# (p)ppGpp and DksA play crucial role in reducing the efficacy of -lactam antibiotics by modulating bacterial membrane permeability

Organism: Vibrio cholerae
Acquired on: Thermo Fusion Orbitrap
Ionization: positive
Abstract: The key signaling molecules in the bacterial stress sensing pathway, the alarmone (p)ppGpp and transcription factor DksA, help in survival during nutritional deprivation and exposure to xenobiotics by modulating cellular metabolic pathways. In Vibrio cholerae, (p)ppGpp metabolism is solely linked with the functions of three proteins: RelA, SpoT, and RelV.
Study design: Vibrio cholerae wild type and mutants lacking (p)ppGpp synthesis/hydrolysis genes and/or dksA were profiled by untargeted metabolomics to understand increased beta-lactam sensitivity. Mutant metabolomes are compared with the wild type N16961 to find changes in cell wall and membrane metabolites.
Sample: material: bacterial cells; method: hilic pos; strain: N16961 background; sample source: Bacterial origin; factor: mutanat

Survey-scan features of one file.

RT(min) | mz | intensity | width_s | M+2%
5.20 | 394.649 | 3.1e4 | 25 | -
5.20 | 468.582 | 2.4e4 | 34 | -
5.20 | 322.714 | 2.2e4 | 30 | -
5.20 | 226.191 | 1.9e4 | 9 | -
5.20 | 616.447 | 1.0e4 | 18 | -
5.20 | 298.726 | 8.5e3 | 19 | -
5.20 | 676.403 | 8.4e3 | 18 | -
5.20 | 866.525 | 7.6e3 | 18 | -
5.20 | 437.642 | 6.4e3 | 16 | -
5.20 | 99.081 | 6.1e3 | 133 | -
5.20 | 446.591 | 5.8e3 | 18 | -
5.20 | 678.400 | 5.4e3 | 18 | -
5.20 | 374.656 | 5.3e3 | 14 | -
5.20 | 904.389 | 5.2e3 | 12 | -
5.20 | 435.645 | 5.0e3 | 12 | -
5.23 | 176.139 | 6.2e4 | 14 | -
5.23 | 432.238 | 3.5e4 | 21 | -
5.23 | 415.212 | 3.0e4 | 9 | -
5.23 | 113.107 | 2.8e4 | 60 | -
5.23 | 453.167 | 1.7e4 | 14 | -
5.23 | 260.161 | 1.6e4 | 11 | -
5.23 | 754.926 | 1.6e4 | 16 | -
5.23 | 378.675 | 1.4e4 | 44 | -
5.23 | 733.996 | 1.3e4 | 21 | -
5.23 | 172.170 | 1.3e4 | 7 | -
5.23 | 752.928 | 1.2e4 | 30 | -
5.23 | 140.068 | 1.0e4 | 11 | -
5.23 | 189.890 | 9.7e3 | 23 | -
5.23 | 602.471 | 8.6e3 | 23 | -
5.23 | 372.658 | 7.8e3 | 19 | -
5.23 | 792.790 | 6.5e3 | 14 | -
5.23 | 495.601 | 6.1e3 | 28 | -
5.23 | 821.708 | 6.0e3 | 28 | -
5.23 | 636.416 | 6.0e3 | 18 | -
5.23 | 497.598 | 5.9e3 | 14 | -
5.23 | 356.684 | 5.8e3 | 11 | -
5.23 | 227.175 | 5.7e3 | 18 | -
5.23 | 524.518 | 4.6e3 | 12 | -
5.26 | 133.032 | 3.7e4 | 14 | -
5.26 | 148.043 | 2.2e4 | 12 | -
5.26 | 102.037 | 2.0e4 | 13 | -
5.26 | 233.150 | 1.3e4 | 5 | -
5.26 | 104.053 | 1.2e4 | 11 | -
5.26 | 448.588 | 7.6e3 | 18 | -
5.26 | 456.603 | 7.4e3 | 21 | -
5.26 | 604.468 | 6.4e3 | 19 | -
5.26 | 152.071 | 5.9e3 | 20 | -
5.26 | 116.017 | 5.5e3 | 20 | -
5.26 | 318.191 | 4.9e3 | 18 | -
5.29 | 339.275 | 1.3e4 | 7 | -
5.29 | 313.114 | 8.4e3 | 12 | -
5.29 | 380.767 | 8.0e3 | 9 | -
5.29 | 308.832 | 6.9e3 | 7 | -
5.32 | 232.902 | 1.6e4 | 14 | -
5.32 | 216.928 | 1.1e4 | 12 | -
5.32 | 364.793 | 7.1e3 | 14 | -
5.32 | 560.621 | 6.7e3 | 9 | -
5.32 | 526.676 | 6.6e3 | 9 | -
5.32 | 357.240 | 6.2e3 | 48 | -
5.32 | 540.653 | 6.2e3 | 9 | -
5.32 | 366.790 | 5.6e3 | 12 | -
5.32 | 758.222 | 4.7e3 | 14 | -
5.35 | 285.014 | 6.6e4 | 9 | -
5.35 | 206.967 | 6.1e4 | 11 | -
5.35 | 406.918 | 5.2e4 | 7 | -
5.35 | 444.874 | 4.1e4 | 7 | -
5.35 | 334.829 | 4.0e4 | 11 | -
5.35 | 162.076 | 3.9e4 | 11 | -
5.35 | 482.830 | 3.8e4 | 7 | -
5.35 | 318.855 | 3.7e4 | 11 | -
5.35 | 244.923 | 3.6e4 | 11 | -
5.35 | 296.873 | 3.6e4 | 9 | -
5.35 | 466.856 | 3.5e4 | 9 | -
5.35 | 428.900 | 3.3e4 | 9 | -
5.35 | 194.946 | 3.1e4 | 11 | -
5.35 | 224.939 | 2.9e4 | 9 | -
5.35 | 280.899 | 2.5e4 | 9 | -
5.35 | 219.134 | 2.0e4 | 18 | -
5.35 | 320.853 | 1.7e4 | 9 | -
5.35 | 408.762 | 1.6e4 | 11 | -
5.35 | 438.861 | 1.5e4 | 7 | -
5.35 | 540.789 | 1.5e4 | 7 | -
5.35 | 298.871 | 1.4e4 | 11 | -
5.35 | 482.694 | 1.2e4 | 12 | -
5.35 | 162.112 | 1.2e4 | 9 | -
5.35 | 262.895 | 1.0e4 | 11 | -
5.35 | 178.972 | 8.5e3 | 7 | -
5.35 | 198.007 | 8.2e3 | 7 | -
5.35 | 512.794 | 8.1e3 | 7 | -
5.35 | 188.128 | 7.7e3 | 12 | -
5.35 | 282.897 | 7.4e3 | 7 | -
5.35 | 398.900 | 7.2e3 | 7 | -
5.35 | 376.814 | 7.1e3 | 9 | -
5.35 | 158.118 | 6.9e3 | 9 | -
5.35 | 170.129 | 6.4e3 | 53 | -
5.35 | 544.648 | 6.1e3 | 11 | -
5.35 | 98.984 | 5.9e3 | 20 | -
5.35 | 556.627 | 4.7e3 | 7 | -
5.38 | 322.970 | 5.8e4 | 9 | -
5.38 | 260.896 | 5.0e4 | 11 | -
5.38 | 336.827 | 2.3e4 | 11 | -
5.38 | 306.996 | 2.3e4 | 9 | -
5.38 | 392.788 | 1.9e4 | 11 | -
5.38 | 410.759 | 1.6e4 | 11 | -
5.38 | 394.785 | 1.6e4 | 11 | -
5.38 | 286.176 | 1.5e4 | 23 | -
5.38 | 468.718 | 1.4e4 | 11 | -
5.38 | 302.881 | 1.3e4 | 11 | -
5.38 | 452.360 | 1.2e4 | 7 | -
5.38 | 173.128 | 1.1e4 | 7 | -
5.38 | 268.878 | 1.1e4 | 14 | -
5.38 | 269.161 | 1.1e4 | 9 | -
5.38 | 226.002 | 1.0e4 | 9 | -
5.38 | 486.689 | 7.2e3 | 11 | -
5.38 | 470.715 | 6.5e3 | 7 | -
5.38 | 412.757 | 6.3e3 | 7 | -
5.41 | 466.720 | 1.4e4 | 11 | -
5.41 | 542.650 | 1.2e4 | 11 | -
5.41 | 452.744 | 8.9e3 | 11 | -
5.41 | 189.123 | 8.7e3 | 9 | -
5.41 | 665.317 | 8.1e3 | 11 | -
5.41 | 618.580 | 8.1e3 | 11 | -
5.41 | 839.288 | 6.6e3 | 20 | -
5.41 | 450.746 | 5.3e3 | 9 | -
5.41 | 134.063 | 4.6e3 | 20 | -
5.44 | 346.197 | 6.4e4 | 18 | -
5.44 | 199.181 | 4.7e4 | 32 | -
5.44 | 479.187 | 4.3e4 | 9 | -
5.44 | 148.060 | 3.6e4 | 12 | -
5.44 | 517.143 | 2.4e4 | 11 | -
5.44 | 315.018 | 2.1e4 | 7 | -
5.44 | 138.055 | 2.0e4 | 11 | -
5.44 | 297.159 | 1.7e4 | 7 | -
5.44 | 117.139 | 1.4e4 | 140 | -
5.44 | 537.240 | 7.6e3 | 7 | -
5.44 | 155.082 | 7.0e3 | 11 | -
5.44 | 101.096 | 5.4e3 | 34 | -
5.47 | 473.265 | 3.6e4 | 14 | -
5.47 | 148.097 | 3.4e4 | 9 | -
5.47 | 364.854 | 2.0e4 | 9 | -
5.47 | 198.076 | 1.8e4 | 7 | -
5.47 | 184.144 | 1.3e4 | 52 | -
5.47 | 331.198 | 7.5e3 | 9 | -
5.47 | 526.540 | 7.1e3 | 27 | -
5.47 | 518.282 | 5.8e3 | 13 | -
5.47 | 437.642 | 5.7e3 | 27 | -
5.50 | 198.087 | 3.6e4 | 9 | -
5.50 | 193.998 | 1.9e4 | 9 | -
5.50 | 463.474 | 1.9e4 | 9 | -
5.50 | 593.366 | 1.5e4 | 16 | -
5.50 | 228.087 | 1.5e4 | 9 | -
5.50 | 119.016 | 1.2e4 | 14 | -
5.50 | 141.005 | 1.0e4 | 46 | -
5.50 | 620.442 | 8.6e3 | 16 | -
5.50 | 166.052 | 8.5e3 | 57 | -
5.50 | 414.618 | 8.3e3 | 28 | -
5.50 | 226.155 | 6.8e3 | 7 | -
5.50 | 446.591 | 5.6e3 | 13 | -
5.50 | 530.535 | 5.0e3 | 7 | -
5.50 | 634.418 | 4.7e3 | 9 | -
5.53 | 129.102 | 4.1e4 | 9 | -
5.53 | 165.055 | 3.5e4 | 9 | -
5.53 | 136.076 | 2.4e4 | 9 | -
5.53 | 122.925 | 1.9e4 | 62 | -
5.53 | 468.582 | 1.8e4 | 30 | -
5.53 | 246.097 | 1.5e4 | 7 | -
5.53 | 284.053 | 1.3e4 | 11 | -
5.53 | 156.984 | 1.1e4 | 60 | -
5.53 | 257.993 | 1.1e4 | 7 | -
5.53 | 560.486 | 1.0e4 | 30 | -
5.53 | 170.854 | 1.0e4 | 23 | -
5.53 | 124.024 | 9.9e3 | 55 | -
5.53 | 304.743 | 9.2e3 | 34 | -
5.53 | 203.081 | 8.9e3 | 64 | -
5.53 | 558.488 | 8.1e3 | 11 | -
5.53 | 604.468 | 7.1e3 | 9 | -
5.53 | 302.746 | 6.2e3 | 30 | -
5.53 | 306.243 | 6.0e3 | 75 | -
5.53 | 456.602 | 5.7e3 | 30 | -
5.53 | 616.447 | 4.8e3 | 11 | -
5.56 | 244.166 | 3.1e4 | 13 | -
5.56 | 435.442 | 2.2e4 | 7 | -
5.56 | 203.022 | 1.2e4 | 9 | -
5.56 | 199.108 | 1.1e4 | 13 | -
5.56 | 542.515 | 1.1e4 | 34 | -
5.56 | 175.133 | 1.0e4 | 99 | -
5.56 | 148.039 | 9.7e3 | 9 | -
5.56 | 543.486 | 9.5e3 | 9 | -
5.56 | 602.470 | 9.1e3 | 14 | -
5.56 | 268.166 | 8.2e3 | 11 | -
5.56 | 796.356 | 8.1e3 | 7 | -
5.56 | 213.934 | 6.4e3 | 41 | -
5.56 | 562.483 | 6.4e3 | 27 | -
5.56 | 361.712 | 6.4e3 | 27 | -
5.56 | 376.678 | 6.4e3 | 11 | -
5.56 | 172.851 | 5.7e3 | 27 | -
5.56 | 278.196 | 4.7e3 | 13 | -
5.56 | 306.740 | 4.6e3 | 7 | -
5.59 | 205.118 | 2.6e4 | 7 | -
5.59 | 306.996 | 2.3e4 | 9 | -
